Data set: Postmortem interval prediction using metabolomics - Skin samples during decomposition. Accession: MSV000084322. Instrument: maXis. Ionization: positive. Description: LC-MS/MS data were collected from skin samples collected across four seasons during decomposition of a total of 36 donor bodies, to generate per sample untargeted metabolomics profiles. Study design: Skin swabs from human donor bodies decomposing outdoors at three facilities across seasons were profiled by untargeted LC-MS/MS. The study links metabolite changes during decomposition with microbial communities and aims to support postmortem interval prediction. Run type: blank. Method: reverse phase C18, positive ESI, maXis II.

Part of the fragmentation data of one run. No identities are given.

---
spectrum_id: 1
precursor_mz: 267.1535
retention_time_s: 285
mz_array: [173.1005, 185.0845, 209.0979, 209.1845, 215.0160, 249.1430, 251.2109, 263.0830, 265.1074]
intensity_array: [94, 19, 73, 60, 83, 33, 100, 71, 51]

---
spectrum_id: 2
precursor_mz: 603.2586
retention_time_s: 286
mz_array: [180.0044, 233.0921, 261.1041, 262.0046, 267.0518, 285.0605, 320.9601, 321.2068, 323.1603, 337.0999, 338.1013, 338.2122, 365.1354, 366.1107, 379.2135, 403.9593, 409.9495, 451.1230]
intensity_array: [8, 22, 38, 8, 7, 11, 8, 12, 7, 10, 10, 7, 100, 21, 8, 8, 8, 8]

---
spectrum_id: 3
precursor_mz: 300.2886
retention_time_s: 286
mz_array: [167.0709, 233.0462, 235.1662, 239.2345, 247.2309, 253.2482, 258.2414, 265.0272, 281.2500, 283.0313, 284.0422, 300.2848]
intensity_array: [10, 12, 7, 3, 3, 10, 11, 4, 11, 7, 8, 100]

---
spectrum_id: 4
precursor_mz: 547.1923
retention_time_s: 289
mz_array: [233.0786, 337.1027, 338.1084]
intensity_array: [10, 100, 18]

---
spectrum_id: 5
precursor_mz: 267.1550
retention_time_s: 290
mz_array: [167.1090, 225.1117, 233.0745, 249.1498, 250.1732, 267.1542]
intensity_array: [9, 11, 6, 23, 12, 100]

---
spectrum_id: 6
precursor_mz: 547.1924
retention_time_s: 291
mz_array: [233.0777, 337.1036, 338.1097]
intensity_array: [11, 100, 16]

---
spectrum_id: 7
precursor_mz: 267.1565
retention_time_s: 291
mz_array: [127.1101, 155.0876, 210.1841, 215.1458, 221.1597, 225.9603, 244.0568, 245.0982, 261.1075]
intensity_array: [100, 76, 49, 56, 29, 13, 56, 22, 44]

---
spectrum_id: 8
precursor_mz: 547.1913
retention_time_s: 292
mz_array: [233.0784, 337.1021, 338.1089]
intensity_array: [10, 100, 11]

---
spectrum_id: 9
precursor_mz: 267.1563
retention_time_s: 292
mz_array: [123.1136, 215.0225, 245.0355, 261.7229, 265.2536, 267.1580]
intensity_array: [13, 14, 11, 4, 11, 100]

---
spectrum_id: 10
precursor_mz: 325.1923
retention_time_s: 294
mz_array: [85.0646, 140.1069, 164.1476, 165.1708, 171.1309, 177.1533, 182.1599, 185.1246, 215.0232, 223.0825, 251.1177, 265.2613, 266.2388, 268.1622, 277.2116, 283.2595, 321.9333, 323.1091]
intensity_array: [62, 88, 56, 59, 89, 49, 94, 74, 100, 60, 63, 53, 57, 80, 74, 75, 68, 73]

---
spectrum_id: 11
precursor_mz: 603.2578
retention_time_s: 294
mz_array: [89.0540, 233.0771, 261.1000, 266.1296, 285.0460, 319.1444, 337.1000, 339.2215, 340.2142, 365.1201, 365.1401, 366.1414, 389.1795, 409.9790, 410.0454, 421.1517, 569.3195, 580.8504]
intensity_array: [10, 16, 27, 14, 10, 10, 25, 26, 21, 91, 100, 32, 10, 11, 14, 12, 10, 10]

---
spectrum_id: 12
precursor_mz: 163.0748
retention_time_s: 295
mz_array: [105.0331, 106.0247, 163.0730]
intensity_array: [57, 8, 100]

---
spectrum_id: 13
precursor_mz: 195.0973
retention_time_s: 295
mz_array: [194.1549, 195.0541, 195.1009]
intensity_array: [20, 23, 100]

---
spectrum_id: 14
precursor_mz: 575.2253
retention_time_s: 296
mz_array: [233.0752, 261.1080, 337.1009, 338.0943, 338.1139, 339.1229, 365.1308, 366.1382, 367.1399]
intensity_array: [4, 31, 50, 12, 13, 4, 100, 18, 5]

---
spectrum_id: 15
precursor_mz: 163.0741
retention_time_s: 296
mz_array: [105.0269, 106.0430, 163.0776]
intensity_array: [18, 7, 100]

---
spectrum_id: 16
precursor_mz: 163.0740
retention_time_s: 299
mz_array: [100.9686, 105.0309, 122.1114, 145.0825, 163.0722]
intensity_array: [11, 9, 12, 8, 100]

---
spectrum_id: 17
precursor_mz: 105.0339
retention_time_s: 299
mz_array: [105.0348, 105.0722, 105.4944]
intensity_array: [100, 88, 4]

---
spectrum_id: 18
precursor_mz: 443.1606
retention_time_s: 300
mz_array: [194.8679, 233.0362, 233.0767, 234.0712, 239.0424, 249.0220, 337.0896, 400.2239, 401.9905, 441.0359]
intensity_array: [7, 13, 100, 7, 5, 5, 6, 6, 4, 4]

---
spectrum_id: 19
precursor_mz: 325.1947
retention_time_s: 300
mz_array: [95.0050, 105.0294, 141.1133, 193.1284, 199.1372, 209.1747, 213.1772, 223.1375, 263.2147, 265.2550, 283.2622, 291.0609, 300.1135, 309.1960, 321.1941, 323.1407, 323.1750, 325.1938]
intensity_array: [26, 17, 16, 22, 23, 19, 18, 15, 16, 20, 47, 17, 20, 15, 21, 36, 18, 100]

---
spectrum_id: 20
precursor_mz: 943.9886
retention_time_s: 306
mz_array: [150.9171, 299.0787, 356.2097, 366.1129, 419.1171, 428.0986, 434.8014, 445.2473, 449.0101, 568.2896, 577.1802, 615.9113, 663.1546, 697.9116, 743.0294, 862.8338, 941.0546, 943.9824]
intensity_array: [11, 12, 18, 9, 11, 9, 11, 9, 12, 11, 14, 11, 10, 13, 9, 12, 11, 100]

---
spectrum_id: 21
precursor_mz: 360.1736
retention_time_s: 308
mz_array: [105.0334, 163.0735, 163.1495, 164.0499, 164.0679, 197.0116, 235.1384, 265.2524, 299.1684, 303.0092, 321.2139, 339.2245, 343.1592, 343.2276]
intensity_array: [18, 100, 4, 11, 26, 12, 8, 12, 9, 7, 7, 25, 11, 13]

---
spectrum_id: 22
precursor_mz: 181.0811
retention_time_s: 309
mz_array: [105.0341, 132.9643, 141.9607, 157.0314, 157.9687, 175.0320, 177.9754, 181.0831]
intensity_array: [4, 14, 12, 8, 9, 15, 14, 100]

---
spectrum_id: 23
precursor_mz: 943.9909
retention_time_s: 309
mz_array: [122.0960, 177.0955, 211.1049, 220.1492, 303.1191, 320.9578, 337.0780, 338.1998, 365.1423, 380.3506, 391.0854, 423.1237, 440.9531, 593.0395, 661.2603, 826.2707, 942.4570, 943.9954]
intensity_array: [14, 18, 14, 18, 12, 10, 11, 25, 19, 15, 14, 13, 17, 11, 27, 18, 10, 100]

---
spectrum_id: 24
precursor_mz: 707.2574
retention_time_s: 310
mz_array: [337.1081, 365.0878, 365.1343, 366.1416]
intensity_array: [7, 16, 100, 20]

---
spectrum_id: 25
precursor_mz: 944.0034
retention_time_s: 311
mz_array: [253.0115, 256.1719, 258.1026, 315.1951, 337.1090, 339.2170, 458.4825, 458.7252, 506.0912, 527.1511, 532.9201, 566.9753, 568.9425, 580.8886, 683.0988, 691.0272, 884.9141, 944.0024]
intensity_array: [13, 9, 12, 8, 15, 5, 8, 12, 8, 6, 11, 9, 8, 10, 6, 5, 8, 100]

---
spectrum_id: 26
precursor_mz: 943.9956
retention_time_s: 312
mz_array: [164.9152, 227.1252, 293.1109, 327.2105, 339.0938, 348.0044, 351.0479, 380.1462, 497.1278, 577.2100, 601.2355, 629.0638, 681.3489, 730.8456, 840.9967, 861.4039, 893.8090, 943.9933]
intensity_array: [8, 10, 12, 10, 8, 13, 8, 17, 9, 16, 11, 8, 14, 8, 11, 17, 10, 100]

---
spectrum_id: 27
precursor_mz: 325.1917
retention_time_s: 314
mz_array: [111.1230, 116.0821, 139.0914, 157.1257, 161.0926, 199.1798, 209.1790, 211.0857, 227.1915, 247.2337, 265.2704, 266.1466, 266.2500, 267.1632, 268.2603, 283.2633, 285.0546, 309.1988]
intensity_array: [49, 40, 55, 34, 33, 40, 43, 39, 30, 81, 41, 35, 21, 23, 47, 100, 36, 44]

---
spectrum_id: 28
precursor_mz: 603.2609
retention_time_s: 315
mz_array: [229.9137, 249.0448, 261.0567, 261.0802, 261.1073, 337.1124, 338.0957, 339.1971, 339.2172, 343.1685, 363.2409, 365.1058, 365.1358, 366.1402, 367.1196, 393.2765, 409.0647, 569.2265]
intensity_array: [7, 6, 8, 11, 32, 21, 10, 8, 7, 6, 7, 36, 100, 29, 8, 8, 9, 7]

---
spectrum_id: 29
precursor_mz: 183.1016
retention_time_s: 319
mz_array: [95.0774, 108.9568, 109.0602, 109.1051, 123.0461, 141.9625, 159.9654, 165.1081, 165.1339, 177.9653, 183.0983]
intensity_array: [25, 11, 11, 75, 39, 21, 86, 31, 23, 36, 100]

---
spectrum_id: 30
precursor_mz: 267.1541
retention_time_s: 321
mz_array: [98.9684, 109.0652, 149.1310, 178.1681, 185.1568, 196.8575, 227.0833, 233.2043, 241.0044, 247.2388, 248.0743, 249.1027, 265.2405, 267.1572]
intensity_array: [12, 8, 18, 13, 14, 6, 9, 8, 11, 3, 21, 11, 17, 100]

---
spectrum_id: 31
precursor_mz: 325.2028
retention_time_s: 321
mz_array: [111.0811, 135.1273, 143.1292, 160.9823, 169.1182, 171.1420, 185.1578, 191.1560, 199.1647, 211.2022, 227.1847, 232.0107, 265.2172, 267.1156, 268.0561, 283.0319, 283.2572, 296.0277]
intensity_array: [70, 62, 70, 30, 40, 100, 64, 42, 52, 65, 44, 61, 54, 52, 50, 38, 52, 68]

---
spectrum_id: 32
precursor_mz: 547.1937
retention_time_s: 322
mz_array: [233.0787, 337.1052, 338.1078]
intensity_array: [24, 100, 16]

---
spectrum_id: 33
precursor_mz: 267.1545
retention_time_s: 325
mz_array: [196.0644, 196.9989, 205.1605, 229.2013, 231.0954, 231.2016, 249.1442, 249.1667, 250.2326, 251.1489, 254.8746, 265.2363, 267.1526]
intensity_array: [8, 12, 7, 7, 14, 12, 8, 9, 6, 6, 2, 12, 100]

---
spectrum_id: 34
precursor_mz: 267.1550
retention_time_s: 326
mz_array: [161.1234, 176.9929, 196.0624, 210.1452, 237.0943, 249.1102, 249.1371, 251.1749, 265.2525, 267.1516]
intensity_array: [16, 13, 12, 11, 10, 11, 13, 12, 20, 100]

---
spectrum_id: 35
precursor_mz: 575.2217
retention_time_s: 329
mz_array: [261.1073, 262.1141, 337.0141, 337.0997, 338.0953, 365.0720, 365.1318, 366.1250]
intensity_array: [23, 5, 7, 84, 5, 12, 100, 27]

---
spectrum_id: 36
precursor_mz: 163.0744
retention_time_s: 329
mz_array: [105.0342, 106.0368, 121.9604, 163.0729]
intensity_array: [60, 9, 8, 100]

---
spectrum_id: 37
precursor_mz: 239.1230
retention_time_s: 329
mz_array: [99.0463, 99.0880, 105.0164, 109.1015, 159.0792, 163.0327, 163.0770, 164.0750, 215.0580, 221.1056, 233.0726, 234.9634, 239.1235]
intensity_array: [12, 9, 10, 10, 10, 10, 100, 13, 16, 7, 12, 6, 24]

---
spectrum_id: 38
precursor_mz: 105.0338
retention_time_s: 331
mz_array: [104.9751, 105.0332, 105.0602]
intensity_array: [12, 100, 12]

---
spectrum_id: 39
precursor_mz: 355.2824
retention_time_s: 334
mz_array: [82.9239, 131.0929, 139.1499, 149.1291, 190.1512, 195.0994, 233.0542, 234.0816, 252.9373, 262.2389, 270.0865, 295.1543, 313.1230, 313.1836, 331.2916, 355.2799]
intensity_array: [11, 19, 12, 18, 9, 19, 12, 20, 15, 8, 12, 4, 15, 12, 9, 100]

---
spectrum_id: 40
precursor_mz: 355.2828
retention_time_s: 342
mz_array: [105.0337, 216.0424, 243.0200, 257.0406, 314.3242, 315.2031, 331.2754, 353.0602, 355.2801]
intensity_array: [16, 20, 17, 17, 5, 14, 21, 18, 100]

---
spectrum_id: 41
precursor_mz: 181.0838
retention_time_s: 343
mz_array: [105.0174, 105.0889, 108.0286, 157.9724, 181.0823]
intensity_array: [23, 4, 25, 34, 100]

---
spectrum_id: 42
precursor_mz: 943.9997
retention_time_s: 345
mz_array: [177.0913, 327.2317, 337.1060, 339.2153, 365.2541, 372.2346, 456.1389, 479.0693, 572.7971, 612.8351, 626.2157, 627.0440, 630.3660, 720.7072, 781.4810, 829.5368, 871.9135, 944.0080]
intensity_array: [20, 12, 15, 17, 12, 11, 12, 11, 12, 13, 11, 18, 17, 11, 11, 17, 14, 100]

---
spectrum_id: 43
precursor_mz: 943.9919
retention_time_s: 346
mz_array: [173.2168, 198.1177, 244.0414, 260.1451, 297.2127, 407.0817, 437.0770, 552.1522, 583.2166, 595.3693, 597.3133, 598.5104, 705.1743, 735.1436, 743.0240, 773.1659, 941.1174, 943.9911]
intensity_array: [11, 15, 13, 16, 12, 11, 13, 14, 14, 17, 14, 14, 12, 16, 17, 21, 18, 100]

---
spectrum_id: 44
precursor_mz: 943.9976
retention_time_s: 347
mz_array: [233.0745, 235.1676, 265.0547, 277.1992, 335.0793, 346.1859, 401.2230, 432.2500, 554.9204, 602.1628, 663.3465, 678.0828, 694.3472, 734.0835, 735.1711, 895.8317, 941.6613, 943.9916]
intensity_array: [16, 10, 14, 7, 12, 11, 8, 17, 7, 9, 7, 8, 14, 17, 9, 6, 7, 100]

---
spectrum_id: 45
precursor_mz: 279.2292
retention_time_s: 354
mz_array: [93.0700, 95.0860, 96.0842, 123.0747, 123.1136, 135.1276, 137.1241, 149.0135, 151.1516, 167.1137, 175.1509, 177.1199, 195.1432, 223.1546, 237.1603, 245.2153, 261.2276, 279.2274]
intensity_array: [7, 10, 7, 7, 8, 7, 9, 6, 12, 8, 6, 7, 9, 8, 7, 10, 11, 100]

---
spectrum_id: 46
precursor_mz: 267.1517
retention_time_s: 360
mz_array: [85.0944, 97.0665, 133.0992, 185.0260, 207.0945, 225.1487, 243.0596, 247.0526, 263.0053, 265.2547, 267.1487]
intensity_array: [10, 9, 12, 7, 13, 6, 10, 10, 9, 17, 100]

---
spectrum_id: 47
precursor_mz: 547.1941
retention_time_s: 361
mz_array: [233.0789, 337.1023, 338.1063]
intensity_array: [16, 100, 21]

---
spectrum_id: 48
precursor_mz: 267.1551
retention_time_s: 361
mz_array: [121.0925, 181.0521, 207.1094, 249.1379, 249.2107, 251.1622, 267.1544]
intensity_array: [12, 13, 10, 9, 6, 14, 100]

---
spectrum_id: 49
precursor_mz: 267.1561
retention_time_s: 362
mz_array: [95.0885, 165.1306, 192.1219, 239.2283, 245.0491, 251.2060, 265.1320, 265.2428, 267.1562]
intensity_array: [11, 13, 17, 11, 12, 17, 9, 16, 100]

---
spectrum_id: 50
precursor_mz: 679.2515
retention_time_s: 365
mz_array: [337.1013, 338.1040, 365.1349, 366.1352]
intensity_array: [46, 11, 100, 25]

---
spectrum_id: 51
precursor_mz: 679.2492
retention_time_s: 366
mz_array: [337.1008, 338.1072, 365.1322, 366.1382]
intensity_array: [49, 8, 100, 21]

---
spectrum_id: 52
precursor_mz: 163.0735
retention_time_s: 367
mz_array: [105.0340, 131.9728]
intensity_array: [100, 13]

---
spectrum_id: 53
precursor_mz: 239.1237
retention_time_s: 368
mz_array: [105.0289, 163.0788, 212.9740, 239.1261]
intensity_array: [23, 100, 10, 13]

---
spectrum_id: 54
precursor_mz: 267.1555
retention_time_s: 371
mz_array: [113.0574, 163.0780, 227.1445, 249.1309, 263.0608, 263.7300, 263.9254]
intensity_array: [87, 65, 63, 100, 27, 49, 27]

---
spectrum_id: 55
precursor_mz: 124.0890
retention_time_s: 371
mz_array: [123.0815, 123.0947, 124.0657, 124.0866]
intensity_array: [35, 25, 48, 100]

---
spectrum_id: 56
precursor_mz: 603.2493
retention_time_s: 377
mz_array: [235.1310, 261.1118, 279.1985, 289.1387, 292.1641, 298.1577, 337.0923, 340.1982, 359.2493, 365.1323, 366.0819, 366.1372, 367.1305, 407.0071, 408.0272, 409.0621, 410.0283, 491.0576]
intensity_array: [10, 22, 8, 10, 9, 9, 17, 6, 9, 100, 6, 15, 7, 14, 6, 14, 6, 11]

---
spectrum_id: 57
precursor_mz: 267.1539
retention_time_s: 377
mz_array: [111.1127, 206.1392, 247.0749, 248.1648, 249.1407, 265.2490]
intensity_array: [100, 56, 75, 49, 48, 39]

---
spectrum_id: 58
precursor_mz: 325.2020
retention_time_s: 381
mz_array: [97.0578, 111.0807, 163.1530, 197.0188, 207.1380, 284.8373, 309.2582]
intensity_array: [76, 100, 82, 74, 60, 53, 48]

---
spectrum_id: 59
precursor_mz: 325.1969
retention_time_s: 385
mz_array: [82.0750, 85.0213, 139.1174, 163.1402, 186.1540, 195.0105, 199.1814, 209.1559, 245.0516, 265.2552, 266.1716, 266.2390, 285.0555, 285.2939, 289.2282, 295.1266, 323.2870, 325.1968]
intensity_array: [17, 13, 12, 23, 14, 12, 12, 20, 14, 18, 11, 13, 11, 20, 15, 9, 11, 100]

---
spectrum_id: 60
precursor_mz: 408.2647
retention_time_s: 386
mz_array: [121.1070, 170.0267, 234.0756, 289.1614, 293.7461, 339.2124, 346.8229, 357.2471, 361.0999, 361.2187, 364.2025, 365.1408, 406.2534]
intensity_array: [86, 53, 100, 58, 71, 20, 43, 59, 41, 40, 53, 65, 62]
